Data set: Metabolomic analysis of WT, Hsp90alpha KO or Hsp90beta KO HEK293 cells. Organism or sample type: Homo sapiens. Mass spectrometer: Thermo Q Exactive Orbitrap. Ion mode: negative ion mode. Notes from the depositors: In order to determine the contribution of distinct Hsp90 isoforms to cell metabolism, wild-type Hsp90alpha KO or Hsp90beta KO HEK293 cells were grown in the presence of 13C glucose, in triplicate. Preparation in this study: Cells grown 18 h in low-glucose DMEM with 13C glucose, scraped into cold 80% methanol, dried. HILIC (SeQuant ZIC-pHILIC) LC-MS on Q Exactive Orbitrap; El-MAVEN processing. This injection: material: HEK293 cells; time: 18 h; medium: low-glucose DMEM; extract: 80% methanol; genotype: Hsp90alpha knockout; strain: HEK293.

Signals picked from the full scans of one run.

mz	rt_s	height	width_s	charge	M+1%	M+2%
260.089	727	1.6e5	14	-	-	-
110.036	727	1.5e5	18	-	-	-
300.103	727	9.5e4	10	-	-	-
508.012	727	8.1e4	7	-	-	-
185.118	727	8.0e4	59	-	-	-
261.109	727	6.5e4	5	-	-	-
161.036	727	6.4e4	38	-	-	-
107.053	727	6.0e4	8	-	-	-
127.076	727	6.0e4	36	-	-	-
321.558	727	5.5e4	9	-	-	-
417.058	727	5.4e4	9	-	-	-
163.015	727	4.4e4	11	-	-	-
113.989	727	4.2e4	7	-	-	-
347.049	728	2.9e5	7	-	-	-
730.086	728	2.4e5	6	-	-	-
642.080	728	1.3e5	12	-	-	-
817.124	728	1.2e5	7	-	-	-
616.155	728	1.2e5	13	-	-	-
362.103	728	8.7e4	13	-	-	-
166.051	728	7.7e4	30	-	-	-
102.028	728	7.6e4	11	-	-	-
618.161	728	7.0e4	8	-	-	-
213.026	728	6.8e4	8	-	-	-
383.037	728	5.7e4	6	-	-	-
180.067	728	5.1e4	7	-	-	-
163.040	728	3.8e4	13	-	-	-
155.002	730	3.7e5	16	-	-	-
613.145	730	3.5e5	13	-	-	-
828.068	730	1.1e5	5	-	-	-
294.083	730	8.9e4	8	-	-	-
157.034	730	8.5e4	15	-	-	-
134.025	730	5.3e4	12	-	-	-
97.029	730	5.3e4	17	-	-	-
448.004	730	4.6e4	5	-	-	-
162.983	730	4.4e4	25	-	-	-
182.046	730	4.3e4	6	-	-	-
135.051	730	4.2e4	8	-	-	-
383.113	731	4.0e5	11	1	16	-
617.023	731	3.8e5	6	-	-	-
154.015	731	2.3e5	359	-	-	-
306.547	731	1.6e5	16	2	57	-
735.045	731	1.4e5	5	-	-	-
329.987	731	7.3e4	7	-	-	-
201.052	731	6.5e4	8	-	-	-
220.887	731	3.8e4	8	-	-	-
168.991	732	4.2e5	10	-	-	-
305.544	732	4.1e5	13	2	36	-
421.006	732	2.9e5	7	-	-	-
529.015	732	1.9e5	10	-	-	-
715.004	732	1.4e5	5	-	-	-
388.065	732	1.2e5	5	-	-	-
250.049	732	9.8e4	8	-	-	-
527.009	732	9.3e4	6	-	-	-
423.012	732	7.9e4	7	-	-	-
171.981	732	7.2e4	13	-	-	-
170.997	732	4.5e4	7	-	-	-
114.003	732	4.3e4	17	-	-	-
601.939	733	3.5e5	7	-	-	-
304.038	733	3.2e5	12	2	46	-
621.981	733	2.2e5	7	-	-	-
241.059	733	2.0e5	11	-	-	-
219.062	733	1.4e5	12	-	-	-
704.060	733	1.4e5	8	-	-	-
247.039	733	1.3e5	8	-	-	-
367.954	733	1.1e5	6	-	-	-
369.994	733	1.1e5	8	-	-	-
364.945	733	1.1e5	5	-	-	-
525.941	733	7.9e4	6	-	-	-
180.033	733	6.5e4	11	-	-	-
387.972	733	6.2e4	5	-	-	-
208.036	733	5.1e4	10	-	-	-
277.033	734	2.9e5	14	-	-	-
408.011	734	2.6e5	11	-	-	-
231.027	734	2.3e5	14	-	-	-
234.029	734	2.0e5	16	-	-	-
487.110	734	2.0e5	12	-	-	-
481.090	734	1.7e5	10	-	-	-
246.073	734	1.5e5	19	-	-	-
699.922	734	1.4e5	5	-	-	-
136.040	734	1.2e5	17	-	-	-
131.091	734	1.2e5	50	-	-	-
166.026	734	9.9e4	43	-	-	-
239.034	734	6.8e4	7	-	-	-
95.976	734	4.7e4	11	-	-	-
224.023	736	3.7e5	12	-	-	-
280.035	736	1.6e5	11	-	-	-
128.010	736	1.4e5	263	-	-	-
719.961	736	8.6e4	5	-	-	-
159.103	736	7.3e4	16	-	-	-
96.944	737	3.5e5	10	-	-	-
329.004	737	1.6e5	11	-	-	-
345.009	737	1.5e5	16	-	-	-
226.012	737	1.2e5	17	-	-	-
176.873	737	1.1e5	14	-	-	-
93.034	737	5.3e4	27	-	-	-
96.980	738	2.1e5	5	-	-	-
194.977	738	1.8e5	4	-	-	-
398.025	738	1.7e5	14	-	-	-
202.072	738	1.2e5	22	-	-	-
490.881	738	1.0e5	33	-	-	-
96.955	738	8.2e4	7	-	-	-
195.017	739	4.0e5	16	-	-	-
73.029	739	3.9e5	27	-	-	-
97.974	739	3.8e5	21	-	-	-
96.976	739	2.6e5	14	-	-	-
194.965	739	2.5e5	19	-	-	-
96.963	739	2.5e5	22	-	-	-
214.996	739	2.2e5	12	-	-	-
292.901	739	2.0e5	22	-	-	-
96.961	739	1.8e5	10	-	-	-
187.002	739	6.1e4	16	-	-	-
392.113	739	6.0e4	18	-	-	-
73.233	740	2.5e5	17	-	-	-
73.215	740	1.7e5	17	-	-	-
81.578	740	1.6e5	5	-	-	-
143.829	740	1.4e5	15	-	-	-
654.213	740	1.4e5	7	-	-	-
101.061	740	1.3e5	8	-	-	-
89.026	740	6.1e4	12	-	-	-
193.035	740	6.1e4	11	-	-	-
232.022	740	5.6e4	13	-	-	-
267.962	740	5.3e4	27	-	-	-
82.521	740	5.2e4	19	-	-	-
75.953	740	4.2e4	18	-	-	-
71.470	740	3.6e4	15	-	-	-
167.997	742	4.0e5	12	-	-	-
392.904	742	2.9e5	24	-	-	-
99.009	742	2.6e5	40	-	-	-
77.884	742	1.7e5	12	-	-	-
229.012	742	1.7e5	27	-	-	-
142.975	742	1.6e5	18	-	-	-
185.082	742	1.4e5	12	-	-	-
742.341	742	1.1e5	21	-	-	-
187.097	742	1.1e5	14	-	-	-
79.966	742	7.8e4	8	-	-	-
231.018	742	6.0e4	20	-	-	-
104.136	742	5.5e4	13	-	-	-
80.963	742	5.4e4	19	-	-	-
520.853	742	5.3e4	8	-	-	-
158.127	742	5.3e4	15	-	-	-
70.155	742	4.3e4	13	-	-	-
155.010	742	4.1e4	6	-	-	-
78.962	742	3.8e4	8	-	-	-
198.918	743	1.8e5	47	-	-	-
537.739	743	1.5e5	15	-	-	-
83.014	743	1.3e5	11	-	-	-
338.988	743	1.3e5	18	-	-	-
140.977	743	1.1e5	12	-	-	-
81.576	743	1.1e5	10	-	-	-
279.077	743	1.1e5	12	-	-	-
178.062	743	1.1e5	13	-	-	-
99.762	743	1.1e5	17	-	-	-
315.453	743	8.4e4	12	-	-	-
187.379	743	4.9e4	11	-	-	-
349.986	743	4.6e4	22	-	-	-
192.024	743	4.4e4	5	-	-	-
199.170	744	2.5e5	417	-	-	-
880.803	744	1.9e5	26	-	-	-
840.326	744	1.6e5	7	-	-	-
274.913	744	1.5e5	28	-	-	-
527.904	744	1.2e5	7	-	-	-
262.093	744	1.2e5	16	-	-	-
164.035	744	7.3e4	67	-	-	-
158.922	744	5.1e4	12	-	-	-
616.534	744	4.6e4	18	-	-	-
256.375	744	4.6e4	10	-	-	-
391.905	744	4.1e4	33	-	-	-
81.578	745	1.4e5	4	-	-	-
326.988	745	1.1e5	13	-	-	-
475.989	745	1.1e5	45	-	-	-
124.036	745	1.1e5	16	-	-	-
978.785	745	1.0e5	11	-	-	-
153.218	745	1.0e5	13	-	-	-
107.248	745	5.9e4	14	-	-	-
891.758	745	5.8e4	11	-	-	-
404.053	746	1.7e5	43	-	-	-
191.056	746	1.3e5	306	-	-	-
210.963	746	1.3e5	21	-	-	-
213.186	746	1.2e5	205	-	-	-
938.305	746	5.6e4	11	-	-	-
176.918	746	5.3e4	18	-	-	-
134.480	746	4.6e4	15	-	-	-
215.033	746	3.7e4	11	-	-	-
146.025	748	2.2e5	366	-	-	-
194.926	748	1.9e5	17	-	-	-
889.314	748	1.1e5	18	-	-	-
79.966	748	8.2e4	5	-	-	-
84.991	748	7.9e4	4	-	-	-
194.887	748	3.8e4	9	-	-	-
420.021	749	2.1e5	15	-	-	-
194.915	749	1.4e5	17	-	-	-
791.334	749	1.3e5	27	-	-	-
96.977	749	1.2e5	21	-	-	-
225.062	749	1.0e5	7	-	-	-
194.906	749	9.7e4	14	-	-	-
194.901	749	8.5e4	11	-	-	-
322.044	750	3.7e5	16	-	-	-
139.004	750	2.0e5	240	-	-	-
489.993	750	1.3e5	16	-	-	-
102.056	750	1.1e5	20	-	-	-
